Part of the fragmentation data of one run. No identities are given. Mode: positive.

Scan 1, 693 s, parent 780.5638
778.5858/5
778.5151/7
720.4773/10
719.4734/12
719.4305/4
647.6238/6
646.5849/5
646.5187/5
645.6019/61
644.5891/100
644.4775/16
644.4255/5
596.4531/11
595.4738/15
595.4066/4
574.4782/4
574.3331/4
573.4812/7
573.4107/5
373.2295/4
270.9752/5
226.9525/7
184.0745/67
158.9647/9
149.1306/4
147.9835/4
146.9834/34
95.0948/4

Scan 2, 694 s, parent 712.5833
646.6040/12
645.5931/41
645.4865/3
645.4297/3
644.5941/100
644.4615/5
644.3994/2
372.9524/2
270.9800/3
226.9615/4
226.9487/3

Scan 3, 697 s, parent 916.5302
851.6595/5
850.6646/6
780.5481/5
779.5488/6
778.5415/7
719.4800/4
719.4250/4
719.3830/4
671.6005/4
645.4894/4
644.5961/15
644.4149/4
597.4549/4
595.4097/5
553.9204/3
445.1243/4
437.1945/4
362.8753/4
315.0135/4
294.9378/10
270.9777/7
269.0761/4
268.1120/3
227.9552/5
226.9520/100
200.9531/5
158.9683/31
146.9821/4

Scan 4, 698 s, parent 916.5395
850.6732/4
779.5546/10
779.5200/5
778.5350/14
755.5179/4
720.4422/4
719.4666/9
645.6135/8
644.5947/11
644.5419/4
595.4751/11
573.4623/4
441.2033/3
430.9208/8
362.9170/6
326.0554/5
317.2127/3
294.9414/15
294.9030/5
270.9570/5
227.9529/7
226.9506/100
226.9067/4
158.9645/24
128.1443/5
95.0809/5

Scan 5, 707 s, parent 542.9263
540.5214/4
407.1578/5
360.2086/5
283.2696/4
270.9804/21
270.9012/6
204.0465/5
204.0234/4
203.0187/4
201.9500/7
200.9521/17
200.9093/5
176.0612/4
158.9675/12
136.0054/4
135.0035/100

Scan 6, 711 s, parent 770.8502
498.9050/3
430.9129/9
362.9314/13
362.8775/5
335.2145/2
298.0226/2
294.9371/18
294.9016/4
270.9696/2
228.9524/2
227.9518/2
226.9522/100
192.0479/2
184.0742/7
158.9642/13
158.9330/3
154.9953/2
135.0101/3

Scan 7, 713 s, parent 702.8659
430.9111/3
363.9275/3
362.9334/4
337.1964/3
336.2216/2
335.2219/18
298.0101/2
294.9331/5
227.9563/6
226.9520/100
225.1162/2
185.0789/2
184.0760/24
158.9654/28

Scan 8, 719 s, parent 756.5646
753.5420/2
694.4553/3
691.6298/3
691.5525/2
690.6320/12
689.6171/8
688.6118/19
688.5185/4
685.6396/2
570.4521/2
465.2253/2
321.1270/2
226.9566/8
225.0465/2
200.9415/2
185.0687/3
184.0728/100
183.8415/2
158.9693/2
158.9326/2
146.9890/4

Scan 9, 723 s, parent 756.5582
756.5517/3
694.4379/3
690.6331/13
689.6262/7
689.5504/2
688.6177/17
685.6338/3
570.4610/2
569.4092/2
548.4769/2
226.9501/5
216.9249/2
185.0751/5
184.0748/100
184.0213/3
146.9824/3
124.9989/3

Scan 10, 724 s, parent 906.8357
838.5366/3
836.5429/3
705.6179/3
704.5541/4
704.4846/3
703.5550/6
566.8945/3
566.8411/3
498.8933/3
471.6980/3
430.9120/20
430.8465/3
363.9301/3
362.9199/25
362.8549/3
335.1961/3
294.9390/11
274.0428/3
270.9805/4
227.9583/3
226.9529/100
220.0398/3
218.0699/3
216.9272/3
158.9669/21
146.9842/5
135.0053/3
123.1166/3

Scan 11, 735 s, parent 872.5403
807.5469/3
806.5567/14
805.5562/40
804.5520/100
802.5439/2
778.5387/2
747.4827/6
746.4871/22
745.4800/53
744.4722/2
623.4927/5
622.4909/25
621.4875/63
600.5041/8
599.5022/20
465.2357/2
430.9146/6
362.9231/6
336.9266/2
263.2337/2
226.9524/17
200.9513/2
184.0773/2
164.9957/4
158.9651/3
146.9836/64

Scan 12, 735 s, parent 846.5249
805.5440/4
804.5575/8
780.5485/12
779.5399/54
778.5410/100
778.3684/5
721.4648/8
720.4578/27
719.4656/70
666.4867/4
665.5181/5
645.4880/5
621.4759/7
597.4814/7
596.4756/29
595.4695/78
574.4897/12
573.4893/28
465.2388/5
430.9118/6
362.9346/5
336.9224/4
226.9529/22
200.9531/7
184.0716/14
164.9923/6
158.9645/7
146.9832/88

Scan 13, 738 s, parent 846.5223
804.5522/8
789.4710/4
780.5438/16
779.5349/52
778.5359/100
778.3281/4
721.4570/6
720.4647/21
720.3879/6
719.4633/63
666.4796/4
665.5240/4
645.4928/4
622.4896/4
621.4795/4
597.4777/5
596.4763/27
595.4708/61
575.5006/4
574.4779/7
573.4905/20
362.9241/4
336.9212/7
226.9483/22
200.9525/9
184.0753/21
158.9684/5
146.9827/98

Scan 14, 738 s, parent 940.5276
873.5490/3
872.5698/3
828.5528/3
806.5624/11
805.5472/43
805.3759/3
804.5529/100
804.3688/4
778.5302/5
747.4767/4
746.4833/25
745.4820/42
745.2474/2
623.4970/5
622.4858/18
621.4888/47
621.4333/12
600.5092/8
599.4984/15
540.8902/3
502.3254/3
430.9233/2
362.9276/3
306.8997/3
263.2395/3
226.9498/9
164.9957/4
146.9838/42

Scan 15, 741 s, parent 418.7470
359.1627/38
353.1817/21
351.1623/12
336.1721/14
335.1680/72
334.1585/15
334.1367/14
333.1473/38
333.1163/12
331.1324/12
321.1431/17
229.0317/11
223.0105/10
211.0262/10
201.0080/12
199.0172/10
189.0037/24
186.9948/13
185.0110/20
184.0749/100
181.0264/24
171.0349/12
167.0416/13
166.9985/10
163.0141/41
157.0115/10
146.9855/14
125.0037/24

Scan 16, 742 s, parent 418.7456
359.1663/51
353.1790/12
337.1519/12
336.1670/19
335.1640/54
334.1516/16
333.1470/35
331.1286/16
321.1344/11
255.0751/13
241.0475/12
229.0418/20
227.0324/10
225.0374/19
223.0297/17
209.0071/13
203.0194/13
199.0226/14
190.9956/13
189.0076/47
185.0095/14
184.0725/100
181.0263/39
174.9918/17
167.0008/11
163.0175/67
146.9853/12
125.0031/42

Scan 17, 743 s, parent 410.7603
362.2028/6
361.1955/30
357.2180/4
356.2044/4
355.2162/15
344.1808/13
343.1944/56
343.1224/5
339.2139/12
339.1758/4
338.2044/23
337.2045/100
337.1008/5
335.1882/25
333.1647/4
319.1926/11
317.1772/8
258.0322/4
216.9817/12
184.0733/18
181.0252/7
174.9927/4
163.0137/16
162.9849/4
162.9546/5
125.0040/14
121.1082/3
104.1079/3

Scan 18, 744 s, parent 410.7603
363.2045/5
362.2056/14
361.2000/36
361.1591/6
355.2071/12
344.1938/20
344.1572/6
343.1920/92
340.2222/6
339.2137/13
339.1872/10
338.2043/25
337.2017/100
336.1820/6
335.1887/23
333.1552/5
331.2076/7
320.1917/6
319.1929/23
317.1816/8
258.0423/9
216.9813/18
198.9704/6
189.0030/4
184.0683/18
181.0275/7
163.0165/27
125.0000/11

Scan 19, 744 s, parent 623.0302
623.0305/86
559.0226/4
558.0142/30
541.0017/8
540.0048/100
539.9093/6
478.9877/5
477.9918/39
475.9896/22
457.9710/5
455.9815/16
416.9632/4
415.9691/19
414.9550/4
413.9771/15
395.9590/5
393.9658/14
353.9625/7
351.9587/9
333.9506/5
331.9531/13
329.9600/4
291.9429/6
289.9445/8
274.9281/4
267.9448/4
245.9388/5
204.9752/6

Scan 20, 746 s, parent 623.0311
623.0318/94
559.0231/4
558.0156/33
541.0056/9
540.0039/100
478.9678/5
477.9854/30
475.9895/21
475.9311/4
457.9839/7
455.9897/17
416.9621/4
415.9697/15
413.9762/15
395.9605/5
393.9680/23
391.9783/5
373.9478/4
353.9493/7
351.9601/8
349.9635/4
333.9429/4
331.9545/10
329.9468/4
290.9287/5
289.9433/6
287.9529/5
269.9369/5

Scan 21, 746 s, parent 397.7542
355.2111/10
355.1724/10
353.1792/12
339.2122/10
338.2030/21
337.2032/61
336.1930/26
335.1863/100
335.0304/10
331.2145/21
329.1953/14
319.1937/13
319.1451/9
318.1777/24
317.1767/60
313.1986/13
311.1872/12
256.0057/9
216.9842/23
203.0227/15
184.0757/38
181.0328/12
163.0190/35
151.9781/10
133.9743/18
125.0014/10
109.1062/10
104.1065/10

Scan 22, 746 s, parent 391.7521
371.2613/9
355.2024/7
347.1881/9
341.1945/7
339.2236/7
339.1723/7
338.1968/18
337.2033/100
335.1821/7
320.2012/10
319.1965/15
318.2093/15
317.1781/9
276.0492/6
264.2672/12
258.0433/8
248.9129/8
228.9701/8
227.0884/6
216.9763/15
198.9780/7
198.9455/6
184.0763/52
181.0260/8
180.9477/7
163.0171/7
131.0907/6
104.1218/6

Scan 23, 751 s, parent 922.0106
922.0205/100
828.5459/6
769.9653/5
750.7457/7
718.7336/5
622.0069/9
616.2894/6
604.6991/5
528.2496/5
440.2049/5
335.1558/5
331.8939/6
301.9956/5
301.1414/18
230.8356/5
204.9255/5
151.1509/6

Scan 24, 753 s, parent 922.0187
922.0189/100
837.6414/4
803.9412/4
747.9482/4
621.9828/5
574.7216/4
358.2059/4
301.1461/11
298.9245/4
104.1040/4

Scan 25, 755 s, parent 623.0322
623.0322/85
559.0144/4
558.0166/31
541.0099/11
540.0050/100
478.9922/6
477.9886/39
475.9915/21
457.9896/6
455.9885/22
415.9719/14
413.9753/15
393.9709/20
391.9793/4
371.9677/5
353.9528/6
351.9627/9
333.9460/4
331.9527/12
329.9561/4
311.9526/4
309.9541/5
291.9430/4
290.9294/5
289.9412/8
287.9429/5
274.9262/4
125.9953/4

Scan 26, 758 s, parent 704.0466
685.6224/4
646.0211/4
645.0355/9
644.9783/9
644.0156/96
623.0060/5
550.4699/4
509.1567/4
435.8793/4
351.9464/6
246.8974/4
242.8979/4
191.0922/5
185.0757/12
184.0754/100
95.0905/4

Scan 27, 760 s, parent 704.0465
645.0060/12
644.0101/100
643.7904/7
602.0494/5
548.8317/4
483.3008/3
469.9148/4
451.0050/4
333.0309/4
184.0742/70
125.0008/3

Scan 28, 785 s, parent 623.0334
623.0316/87
559.0233/4
558.0168/32
541.0037/9
540.0057/100
478.9842/5
477.9874/36
475.9932/20
457.9839/6
455.9855/19
415.9737/14
413.9767/14
393.9705/24
353.9632/4
352.9460/4
351.9594/9
333.9462/4
331.9544/12
329.9576/5
311.9454/4
291.9352/4
290.9305/4
289.9384/6
287.9463/4
274.9321/4
269.9363/4
245.9384/4
125.9941/4

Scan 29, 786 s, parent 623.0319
623.0308/93
559.0188/4
558.0178/35
541.0072/13
540.0055/100
478.9840/6
477.9868/44
475.9944/23
457.9863/7
455.9864/21
415.9665/13
413.9756/13
395.9698/5
393.9716/21
391.9740/4
373.9637/6
353.9550/6
351.9603/11
333.9510/5
331.9547/12
329.9605/4
311.9457/4
291.9350/4
290.9263/6
289.9437/8
287.9482/5
269.9348/4
125.9932/5

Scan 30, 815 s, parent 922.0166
922.0197/100
789.9648/3
677.9771/2
677.8576/2
555.7933/1
339.9537/1

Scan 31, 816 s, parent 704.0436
645.0049/9
644.0117/100
643.9247/18
622.0196/6
621.9012/8
603.0033/6
602.0322/17
582.0454/7

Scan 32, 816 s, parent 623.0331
623.0317/93
559.0246/4
558.0173/31
541.0078/13
540.0056/100
478.9908/4
477.9890/39
475.9940/23
457.9784/5
455.9855/24
415.9702/15
413.9746/15
395.9659/4
393.9714/23
353.9550/5
352.9478/3
351.9597/9
333.9473/5
331.9534/10
329.9550/4
311.9459/4
291.9392/4
290.9294/4
289.9460/8
287.9474/4
269.9335/4
204.9758/4
125.9936/5

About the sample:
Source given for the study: animalia
Acquired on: maXis
Preparation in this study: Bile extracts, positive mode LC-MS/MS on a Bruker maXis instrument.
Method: positive mode LC-MS/MS, maXis
Material: bile
Data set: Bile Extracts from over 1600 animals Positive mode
